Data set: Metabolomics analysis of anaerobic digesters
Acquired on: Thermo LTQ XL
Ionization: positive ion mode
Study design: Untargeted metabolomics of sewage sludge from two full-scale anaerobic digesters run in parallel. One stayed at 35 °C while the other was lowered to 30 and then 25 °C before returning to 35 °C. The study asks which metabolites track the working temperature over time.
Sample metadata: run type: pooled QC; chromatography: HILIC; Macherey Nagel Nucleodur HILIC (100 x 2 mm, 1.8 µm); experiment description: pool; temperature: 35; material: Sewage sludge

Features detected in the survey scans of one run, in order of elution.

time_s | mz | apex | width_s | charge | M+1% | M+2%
1052 | 200.018 | 2.2e4 | 19 | - | - | -
1052 | 200.027 | 2.1e4 | 35 | - | - | -
1052 | 158.986 | 1.4e4 | 19 | - | - | -
1054 | 306.263 | 9.8e3 | 54 | - | - | -
1054 | 411.321 | 9.0e3 | 24 | - | - | -
1055 | 158.996 | 1.9e5 | 11 | 1 | 4 | -
1055 | 204.141 | 1.1e4 | 48 | - | - | -
1055 | 199.180 | 8.9e3 | 7 | - | - | -
1056 | 655.382 | 1.1e4 | 6 | - | - | -
1056 | 139.991 | 1.1e4 | 36 | - | - | -
1056 | 139.991 | 1.0e4 | 22 | - | - | -
1056 | 177.007 | 9.2e3 | 16 | - | - | -
1056 | 107.055 | 9.1e3 | 6 | - | - | -
1056 | 232.929 | 8.5e3 | 9 | - | - | -
1057 | 74.096 | 1.4e5 | 137 | - | - | -
1057 | 150.094 | 8.0e3 | 10 | - | - | -
1058 | 474.974 | 1.1e4 | 16 | - | - | -
1059 | 98.975 | 2.0e4 | 8 | - | - | -
1059 | 298.994 | 1.2e4 | 9 | - | - | -
1059 | 256.952 | 1.1e4 | 12 | - | - | -
1059 | 167.964 | 1.0e4 | 13 | - | - | -
1059 | 307.488 | 8.8e3 | 8 | - | - | -
1059 | 146.099 | 8.6e3 | 5 | - | - | -
1060 | 287.116 | 7.8e4 | 14 | - | - | -
1060 | 330.336 | 1.3e4 | 9 | - | - | -
1060 | 267.171 | 1.2e4 | 17 | - | - | -
1060 | 66.149 | 9.9e3 | 33 | - | - | -
1060 | 164.140 | 9.9e3 | 10 | - | - | -
1061 | 112.895 | 2.6e4 | 17 | - | - | -
1061 | 611.354 | 1.9e4 | 7 | - | - | -
1061 | 77.071 | 1.8e4 | 14 | - | - | -
1061 | 109.076 | 1.2e4 | 18 | - | - | -
1061 | 193.143 | 9.4e3 | 14 | - | - | -
1061 | 568.332 | 8.7e3 | 8 | - | - | -
1062 | 165.109 | 1.8e5 | 24 | - | - | -
1062 | 151.096 | 1.6e4 | 32 | - | - | -
1062 | 158.985 | 1.2e4 | 18 | - | - | -
1062 | 464.304 | 1.1e4 | 6 | - | - | -
1065 | 207.159 | 8.3e3 | 7 | - | - | -
1066 | 98.975 | 1.7e4 | 5 | - | - | -
1066 | 146.099 | 1.1e4 | 25 | - | - | -
1066 | 200.032 | 9.2e3 | 8 | - | - | -
1067 | 158.996 | 1.9e5 | 20 | - | - | -
1067 | 277.104 | 7.9e3 | 8 | - | - | -
1068 | 87.091 | 1.4e4 | 15 | - | - | -
1069 | 268.097 | 2.4e4 | 6 | - | - | -
1069 | 178.125 | 2.3e4 | 28 | - | - | -
1069 | 65.019 | 9.9e3 | 5 | - | - | -
1070 | 104.107 | 1.6e4 | 12 | - | - | -
1070 | 195.122 | 1.0e4 | 7 | - | - | -
1071 | 146.094 | 1.4e4 | 13 | - | - | -
1071 | 568.331 | 1.2e4 | 8 | - | - | -
1071 | 77.071 | 1.7e4 | 24 | - | - | -
1071 | 325.072 | 1.0e4 | 9 | - | - | -
1072 | 165.109 | 1.5e5 | 5 | - | - | -
1072 | 164.106 | 3.3e4 | 5 | - | - | -
1072 | 503.376 | 1.2e4 | 16 | - | - | -
1074 | 104.107 | 1.3e4 | 27 | - | - | -
1074 | 83.060 | 1.1e4 | 15 | - | - | -
1075 | 87.091 | 1.6e4 | 14 | - | - | -
1076 | 377.007 | 1.3e4 | 21 | - | - | -
1077 | 199.180 | 9.1e3 | 21 | - | - | -
1078 | 286.120 | 1.2e4 | 34 | - | - | -
1079 | 256.952 | 1.1e4 | 11 | - | - | -
1079 | 463.306 | 9.9e3 | 5 | - | - | -
1079 | 200.014 | 8.3e3 | 17 | - | - | -
1079 | 168.123 | 8.3e3 | 5 | - | - | -
1080 | 117.113 | 1.8e4 | 29 | - | - | -
1080 | 207.159 | 1.3e4 | 13 | - | - | -
1080 | 158.985 | 1.2e4 | 15 | - | - | -
1080 | 109.076 | 9.4e3 | 30 | - | - | -
1082 | 287.117 | 7.5e4 | 23 | 1 | 15 | -
1082 | 256.973 | 4.9e4 | 40 | - | - | -
1082 | 166.114 | 1.4e4 | 15 | - | - | -
1082 | 193.143 | 1.0e4 | 16 | - | - | -
1084 | 105.042 | 1.3e4 | 16 | - | - | -
1085 | 98.975 | 1.8e4 | 6 | - | - | -
1085 | 96.921 | 1.4e4 | 10 | - | - | -
1085 | 243.287 | 1.0e4 | 54 | - | - | -
1086 | 158.996 | 1.7e5 | 12 | - | - | -
1086 | 164.106 | 5.8e4 | 14 | - | - | -
1086 | 200.028 | 1.8e4 | 40 | - | - | -
1086 | 286.107 | 1.0e4 | 5 | - | - | -
1086 | 277.105 | 9.4e3 | 14 | - | - | -
1087 | 77.071 | 1.9e4 | 13 | - | - | -
1087 | 83.060 | 8.9e3 | 11 | - | - | -
1087 | 256.939 | 7.9e3 | 22 | - | - | -
1088 | 287.116 | 7.4e4 | 8 | - | - | -
1088 | 200.027 | 2.1e4 | 12 | - | - | -
1088 | 262.981 | 9.4e3 | 13 | - | - | -
1088 | 157.997 | 8.8e3 | 11 | - | - | -
1088 | 117.113 | 1.5e4 | 8 | - | - | -
1088 | 183.047 | 1.4e4 | 13 | - | - | -
1089 | 165.109 | 1.9e5 | 24 | - | - | -
1089 | 136.940 | 1.2e5 | 115 | - | - | -
1090 | 140.001 | 3.3e5 | 6 | - | - | -
1090 | 158.012 | 1.1e5 | 59 | - | - | -
1090 | 81.987 | 4.3e4 | 21 | - | - | -
1091 | 87.091 | 1.2e4 | 6 | - | - | -
1092 | 163.132 | 9.1e3 | 14 | - | - | -
1093 | 163.968 | 2.3e4 | 28 | - | - | -
1093 | 98.975 | 1.2e4 | 5 | - | - | -
1093 | 655.381 | 8.5e3 | 13 | - | - | -
1094 | 146.093 | 2.0e4 | 6 | - | - | -
1095 | 268.098 | 1.8e4 | 10 | - | - | -
1095 | 158.985 | 1.3e4 | 12 | - | - | -
1095 | 344.167 | 1.2e4 | 31 | - | - | -
1096 | 114.892 | 1.2e4 | 56 | - | - | -
1096 | 256.939 | 9.5e3 | 12 | - | - | -
1096 | 124.086 | 7.8e3 | 10 | - | - | -
1096 | 200.019 | 2.4e4 | 21 | - | - | -
1096 | 268.103 | 1.2e4 | 16 | - | - | -
1096 | 165.050 | 8.0e3 | 13 | - | - | -
1097 | 77.071 | 1.7e4 | 14 | - | - | -
1097 | 98.975 | 1.4e4 | 8 | - | - | -
1097 | 547.402 | 9.4e3 | 12 | - | - | -
1098 | 74.096 | 1.1e5 | 82 | - | - | -
1099 | 140.002 | 3.8e5 | 4 | - | - | -
1099 | 120.966 | 4.1e4 | 12 | - | - | -
1100 | 165.109 | 1.7e5 | 5 | - | - | -
1101 | 325.073 | 1.8e4 | 37 | - | - | -
1101 | 83.060 | 8.2e3 | 4 | - | - | -
1102 | 243.287 | 1.1e4 | 7 | - | - | -
1103 | 237.979 | 8.0e3 | 7 | - | - | -
1104 | 140.002 | 4.3e5 | 11 | - | - | -
1104 | 287.116 | 9.0e4 | 21 | - | - | -
1104 | 98.975 | 2.0e4 | 17 | - | - | -
1104 | 87.091 | 1.3e4 | 38 | - | - | -
1104 | 463.302 | 1.8e4 | 13 | - | - | -
1104 | 66.149 | 1.0e4 | 151 | - | - | -
1105 | 326.067 | 1.6e4 | 7 | - | - | -
1105 | 123.090 | 8.7e3 | 5 | - | - | -
1106 | 158.986 | 1.3e4 | 24 | - | - | -
1107 | 141.005 | 1.1e4 | 95 | - | - | -
1107 | 411.321 | 8.8e3 | 11 | - | - | -
1108 | 165.109 | 1.8e5 | 15 | - | - | -
1108 | 118.086 | 2.2e4 | 18 | - | - | -
1108 | 255.989 | 1.1e4 | 7 | - | - | -
1108 | 306.264 | 1.0e4 | 4 | - | - | -
1109 | 164.080 | 1.2e4 | 32 | - | - | -
1109 | 202.027 | 9.0e3 | 4 | - | - | -
1110 | 199.180 | 1.0e4 | 13 | - | - | -
1110 | 105.042 | 9.0e3 | 4 | - | - | -
1110 | 185.021 | 8.1e3 | 5 | - | - | -
1112 | 140.002 | 3.3e5 | 7 | - | - | -
1112 | 158.984 | 1.3e4 | 5 | - | - | -
1114 | 109.076 | 8.8e3 | 59 | - | - | -
1115 | 114.091 | 1.6e4 | 21 | - | - | -
1115 | 164.120 | 9.6e3 | 10 | - | - | -
1116 | 164.119 | 9.8e3 | 6 | - | - | -
1117 | 114.091 | 2.1e4 | 26 | - | - | -
1117 | 167.964 | 8.7e3 | 7 | - | - | -
1117 | 406.202 | 8.4e3 | 14 | - | - | -
1118 | 140.002 | 3.9e5 | 12 | - | - | -
1118 | 118.086 | 2.4e4 | 5 | - | - | -
1118 | 288.117 | 1.2e4 | 17 | - | - | -
1119 | 59.059 | 2.5e4 | 4 | - | - | -
1119 | 164.116 | 2.0e4 | 13 | - | - | -
1119 | 286.106 | 1.1e4 | 19 | - | - | -
1119 | 164.120 | 8.4e3 | 6 | - | - | -
1120 | 165.109 | 1.7e5 | 4 | - | - | -
1120 | 146.094 | 1.1e4 | 22 | - | - | -
1120 | 150.094 | 9.6e3 | 38 | - | - | -
1121 | 207.159 | 7.9e3 | 7 | - | - | -
1122 | 164.106 | 4.5e4 | 8 | - | - | -
1122 | 184.045 | 7.7e3 | 18 | - | - | -
1123 | 200.018 | 1.9e4 | 29 | - | - | -
1123 | 104.106 | 1.8e4 | 8 | - | - | -
1123 | 164.140 | 1.3e4 | 30 | - | - | -
1123 | 146.099 | 1.2e4 | 28 | - | - | -
1123 | 524.305 | 1.1e4 | 23 | - | - | -
1123 | 202.027 | 9.8e3 | 39 | - | - | -
1123 | 139.991 | 9.2e3 | 13 | - | - | -
1123 | 107.055 | 8.9e3 | 8 | - | - | -
1124 | 165.109 | 1.6e5 | 4 | - | - | -
1124 | 118.086 | 3.4e4 | 15 | - | - | -
1124 | 83.060 | 1.0e4 | 27 | - | - | -
1125 | 104.992 | 1.5e4 | 20 | - | - | -
1125 | 261.130 | 1.0e4 | 19 | - | - | -
1125 | 398.002 | 7.8e3 | 23 | - | - | -
1127 | 480.279 | 1.2e4 | 25 | - | - | -
1128 | 112.895 | 2.2e4 | 29 | - | - | -
1129 | 286.107 | 2.0e4 | 8 | - | - | -
1129 | 200.027 | 1.7e4 | 23 | - | - | -
1129 | 166.113 | 1.2e4 | 92 | - | - | -
1130 | 98.975 | 1.8e4 | 25 | - | - | -
1130 | 168.123 | 8.7e3 | 7 | - | - | -
1131 | 105.042 | 1.2e4 | 13 | - | - | -
1132 | 165.109 | 1.9e5 | 12 | - | - | -
1132 | 268.098 | 1.7e4 | 8 | - | - | -
1132 | 325.072 | 1.6e4 | 16 | - | - | -
1133 | 164.118 | 1.3e4 | 9 | - | - | -
1133 | 163.132 | 1.0e4 | 13 | - | - | -
1134 | 81.988 | 4.2e4 | 37 | - | - | -
1134 | 289.113 | 9.4e3 | 54 | - | - | -
1134 | 114.892 | 8.6e3 | 19 | - | - | -
1135 | 158.996 | 1.2e5 | 55 | - | - | -
1135 | 267.172 | 8.8e3 | 50 | - | - | -
1136 | 164.106 | 3.6e4 | 8 | - | - | -
1136 | 98.975 | 1.6e4 | 7 | - | - | -
1136 | 256.953 | 1.3e4 | 8 | - | - | -
1136 | 155.154 | 1.2e4 | 21 | - | - | -
1136 | 288.117 | 9.0e3 | 7 | - | - | -
1136 | 197.955 | 8.0e3 | 11 | - | - | -
1137 | 326.068 | 1.4e4 | 18 | - | - | -
1137 | 146.095 | 1.1e4 | 12 | - | - | -
1137 | 158.985 | 1.1e4 | 24 | - | - | -
1138 | 242.087 | 1.2e4 | 22 | - | - | -
1139 | 200.019 | 2.2e4 | 16 | - | - | -
1139 | 178.125 | 1.9e4 | 52 | - | - | -
1139 | 286.120 | 1.4e4 | 20 | - | - | -
1139 | 123.093 | 1.1e4 | 7 | - | - | -
1139 | 166.114 | 1.1e4 | 31 | - | - | -
1140 | 325.072 | 1.2e4 | 15 | - | - | -
1140 | 255.989 | 8.4e3 | 24 | - | - | -
1141 | 287.117 | 8.5e4 | 30 | - | - | -
1141 | 101.071 | 7.1e4 | 98 | - | - | -
1141 | 286.106 | 1.4e4 | 9 | - | - | -
1141 | 83.060 | 9.9e3 | 19 | - | - | -
1142 | 64.015 | 3.9e5 | 12 | - | - | -
1142 | 146.093 | 2.2e4 | 29 | - | - | -
1142 | 105.042 | 1.6e4 | 13 | - | - | -
1142 | 330.336 | 1.5e4 | 10 | - | - | -
1142 | 82.970 | 1.2e4 | 193 | - | - | -
1143 | 140.001 | 3.6e5 | 5 | - | - | -
1143 | 165.109 | 1.9e5 | 25 | - | - | -
1143 | 463.304 | 1.6e4 | 16 | - | - | -
1143 | 199.180 | 8.8e3 | 12 | - | - | -
1144 | 98.975 | 1.5e4 | 10 | - | - | -
1144 | 185.021 | 8.4e3 | 11 | - | - | -
1145 | 118.086 | 2.3e4 | 9 | - | - | -
1145 | 316.001 | 1.4e4 | 15 | - | - | -
1145 | 114.893 | 8.2e3 | 18 | - | - | -
1146 | 364.091 | 1.6e4 | 27 | - | - | -
1147 | 139.990 | 9.9e3 | 5 | - | - | -
1147 | 87.091 | 8.3e3 | 15 | - | - | -
1147 | 80.993 | 1.3e4 | 16 | - | - | -
1147 | 158.985 | 1.1e4 | 27 | - | - | -
1147 | 104.992 | 9.7e3 | 22 | - | - | -
1148 | 391.284 | 1.2e4 | 39 | - | - | -
1149 | 140.002 | 3.6e5 | 8 | - | - | -
1151 | 164.106 | 4.5e4 | 7 | - | - | -
1151 | 124.087 | 9.2e3 | 25 | - | - | -
1152 | 200.027 | 1.1e4 | 11 | - | - | -
1152 | 398.002 | 7.8e3 | 10 | - | - | -
1153 | 64.015 | 3.4e5 | 6 | - | - | -
1154 | 503.376 | 1.3e4 | 30 | - | - | -
1154 | 243.287 | 1.1e4 | 33 | - | - | -
1154 | 568.331 | 1.0e4 | 33 | - | - | -
1155 | 151.096 | 1.4e4 | 13 | - | - | -
1155 | 306.263 | 9.4e3 | 34 | - | - | -
1156 | 124.095 | 1.2e4 | 11 | - | - | -
1156 | 61.047 | 9.9e3 | 7 | - | - | -
1158 | 164.080 | 1.3e4 | 31 | - | - | -
1158 | 114.892 | 8.7e3 | 13 | - | - | -
1159 | 325.073 | 1.5e4 | 24 | - | - | -
1159 | 326.066 | 1.2e4 | 29 | - | - | -
1159 | 268.103 | 1.2e4 | 16 | - | - | -
1159 | 206.992 | 9.6e3 | 5 | - | - | -
1159 | 256.952 | 9.1e3 | 22 | - | - | -
1160 | 138.938 | 1.7e4 | 12 | - | - | -
1160 | 184.045 | 9.8e3 | 15 | - | - | -
1161 | 64.015 | 4.0e5 | 7 | - | - | -
1161 | 96.921 | 8.0e3 | 11 | - | - | -
1162 | 164.116 | 2.2e4 | 17 | - | - | -
1162 | 104.992 | 1.4e4 | 8 | - | - | -
1162 | 321.131 | 7.7e3 | 15 | - | - | -
1163 | 164.103 | 2.5e4 | 20 | - | - | -
1163 | 105.042 | 1.6e4 | 7 | - | - | -
1163 | 81.044 | 8.3e3 | 12 | - | - | -
1164 | 98.975 | 1.4e4 | 18 | - | - | -
1164 | 286.121 | 1.2e4 | 21 | - | - | -
1164 | 286.106 | 1.1e4 | 13 | - | - | -
1165 | 64.015 | 3.6e5 | 8 | - | - | -
1165 | 114.091 | 1.8e4 | 14 | - | - | -
1165 | 204.141 | 1.3e4 | 74 | - | - | -
1165 | 117.113 | 1.2e4 | 11 | - | - | -
1165 | 193.142 | 9.0e3 | 15 | - | - | -
1165 | 81.988 | 3.8e4 | 30 | - | - | -
1166 | 164.114 | 3.5e4 | 8 | - | - | -
1167 | 316.001 | 1.1e4 | 6 | - | - | -
1167 | 114.893 | 9.2e3 | 28 | - | - | -
1167 | 139.990 | 8.2e3 | 22 | - | - | -
1168 | 178.125 | 1.8e4 | 16 | - | - | -
1169 | 200.019 | 1.4e4 | 17 | - | - | -
1169 | 167.110 | 1.0e4 | 8 | - | - | -
1170 | 146.093 | 2.0e4 | 13 | - | - | -
1170 | 406.202 | 1.1e4 | 20 | - | - | -
1170 | 306.263 | 8.6e3 | 12 | - | - | -
1171 | 326.067 | 1.3e4 | 22 | - | - | -
1171 | 241.528 | 8.0e3 | 9 | - | - | -
1172 | 286.106 | 1.4e4 | 56 | - | - | -
1173 | 164.107 | 5.2e4 | 10 | - | - | -
1173 | 165.965 | 8.9e3 | 17 | - | - | -
1174 | 411.321 | 9.2e3 | 42 | - | - | -
1174 | 198.950 | 8.9e3 | 11 | - | - | -
1174 | 124.087 | 8.4e3 | 14 | - | - | -
1175 | 64.015 | 3.7e5 | 5 | - | - | -
1175 | 165.109 | 2.0e5 | 16 | 1 | 5 | -
1175 | 118.086 | 2.1e4 | 21 | - | - | -
1175 | 194.605 | 8.1e3 | 65 | - | - | -
1176 | 325.072 | 1.4e4 | 20 | - | - | -
1177 | 198.185 | 3.6e4 | 183 | 1 | 20 | -
1177 | 316.001 | 9.7e3 | 25 | - | - | -
1178 | 117.113 | 1.4e4 | 8 | - | - | -
1178 | 242.087 | 1.2e4 | 18 | - | - | -
1178 | 164.122 | 7.9e3 | 5 | - | - | -
1179 | 325.069 | 1.2e4 | 8 | - | - | -
1179 | 547.402 | 8.0e3 | 13 | - | - | -
1180 | 74.096 | 1.3e5 | 66 | - | - | -
1180 | 384.082 | 1.6e4 | 71 | - | - | -
1180 | 286.122 | 1.2e4 | 4 | - | - | -
1180 | 164.119 | 1.1e4 | 11 | - | - | -
1180 | 164.120 | 1.0e4 | 7 | - | - | -
1181 | 268.103 | 1.5e4 | 13 | - | - | -
1182 | 112.896 | 2.0e4 | 12 | - | - | -
1182 | 109.075 | 9.1e3 | 14 | - | - | -
1182 | 294.929 | 1.1e4 | 21 | - | - | -
1183 | 83.060 | 1.0e4 | 13 | - | - | -
1184 | 287.117 | 9.6e4 | 47 | 1 | 15 | -
1185 | 96.921 | 1.0e4 | 29 | - | - | -
1185 | 194.117 | 7.8e3 | 12 | - | - | -
1187 | 164.107 | 7.9e4 | 13 | - | - | -
1187 | 286.107 | 1.8e4 | 4 | - | - | -
1187 | 155.154 | 1.0e4 | 17 | - | - | -
1188 | 165.109 | 2.0e5 | 13 | - | - | -
1189 | 98.975 | 1.2e4 | 10 | - | - | -
1189 | 139.991 | 8.5e3 | 15 | - | - | -
1190 | 64.015 | 3.8e5 | 10 | - | - | -
1190 | 183.047 | 1.6e4 | 9 | - | - | -
1190 | 414.953 | 1.1e4 | 66 | - | - | -
1191 | 268.097 | 1.7e4 | 10 | - | - | -
1191 | 325.073 | 1.5e4 | 13 | - | - | -
1191 | 199.180 | 9.4e3 | 40 | - | - | -
1192 | 151.096 | 1.4e4 | 14 | - | - | -
1192 | 146.099 | 1.2e4 | 44 | - | - | -
1193 | 146.093 | 2.2e4 | 4 | - | - | -
1196 | 165.109 | 1.9e5 | 7 | - | - | -
1196 | 164.113 | 5.4e4 | 17 | - | - | -
1196 | 164.105 | 4.3e4 | 8 | - | - | -
1196 | 164.080 | 1.1e4 | 11 | - | - | -
1196 | 524.305 | 1.0e4 | 56 | - | - | -
1198 | 165.107 | 2.3e4 | 4 | - | - | -
1199 | 326.067 | 1.3e4 | 11 | - | - | -
1199 | 286.123 | 9.1e3 | 6 | - | - | -
1199 | 289.113 | 8.0e3 | 47 | - | - | -
1200 | 207.159 | 8.1e3 | 6 | - | - | -
1200 | 118.086 | 3.0e4 | 34 | - | - | -
1200 | 325.073 | 1.6e4 | 12 | - | - | -
1200 | 200.027 | 1.2e4 | 6 | - | - | -
1200 | 503.376 | 7.9e3 | 11 | - | - | -
1202 | 288.110 | 6.6e4 | 295 | - | - | -
1202 | 164.080 | 1.3e4 | 25 | - | - | -
1202 | 146.095 | 1.2e4 | 9 | - | - | -
1203 | 64.015 | 3.6e5 | 12 | 1 | 2 | -
1203 | 287.117 | 1.0e5 | 30 | - | - | -
1203 | 112.896 | 1.7e4 | 7 | - | - | -
1203 | 168.122 | 8.1e3 | 9 | - | - | -
1204 | 326.067 | 1.0e4 | 24 | - | - | -
1204 | 306.263 | 1.0e4 | 7 | - | - | -
1205 | 302.305 | 1.3e4 | 31 | - | - | -
1205 | 217.049 | 1.3e4 | 15 | - | - | -
1205 | 277.104 | 1.2e4 | 12 | - | - | -
1206 | 164.140 | 1.3e4 | 31 | - | - | -
1207 | 158.996 | 6.4e4 | 61 | - | - | -
1207 | 158.984 | 1.1e4 | 13 | - | - | -
1208 | 155.154 | 9.3e3 | 10 | - | - | -
1208 | 267.172 | 1.0e4 | 11 | - | - | -
1209 | 64.015 | 3.3e5 | 4 | - | - | -
1209 | 568.332 | 8.6e3 | 24 | - | - | -
1210 | 192.141 | 5.4e4 | 175 | - | - | -
1210 | 242.087 | 1.0e4 | 26 | - | - | -
1211 | 114.893 | 9.1e3 | 24 | - | - | -
1212 | 118.086 | 2.8e4 | 17 | - | - | -
1212 | 326.068 | 1.1e4 | 10 | - | - | -
1212 | 503.376 | 1.0e4 | 11 | - | - | -
1213 | 164.123 | 8.7e3 | 20 | - | - | -
1215 | 200.018 | 8.2e3 | 15 | - | - | -
1216 | 165.109 | 2.0e5 | 6 | 1 | 7 | -
1216 | 286.122 | 1.5e4 | 16 | - | - | -
1216 | 364.091 | 1.5e4 | 12 | - | - | -
1216 | 164.119 | 1.3e4 | 22 | - | - | -
1216 | 200.027 | 1.0e4 | 8 | - | - | -
1217 | 124.094 | 2.1e4 | 17 | - | - | -
1217 | 98.975 | 1.2e4 | 39 | - | - | -
1218 | 64.015 | 3.4e5 | 11 | - | - | -
1218 | 204.016 | 1.0e4 | 33 | - | - | -
1218 | 524.304 | 8.4e3 | 6 | - | - | -
1219 | 237.979 | 8.3e3 | 26 | - | - | -
1220 | 81.988 | 2.9e4 | 10 | - | - | -
1220 | 198.950 | 8.5e3 | 9 | - | - | -
1220 | 95.024 | 8.2e3 | 9 | - | - | -
1221 | 164.116 | 3.1e4 | 10 | - | - | -
1222 | 140.001 | 2.4e5 | 24 | 1 | 3 | -
1223 | 114.091 | 1.4e4 | 5 | - | - | -
1223 | 267.172 | 8.5e3 | 22 | - | - | -
1224 | 146.099 | 1.3e4 | 16 | - | - | -
1224 | 200.027 | 8.4e3 | 9 | - | - | -
1226 | 146.093 | 2.0e4 | 15 | - | - | -
1226 | 326.067 | 1.5e4 | 35 | - | - | -
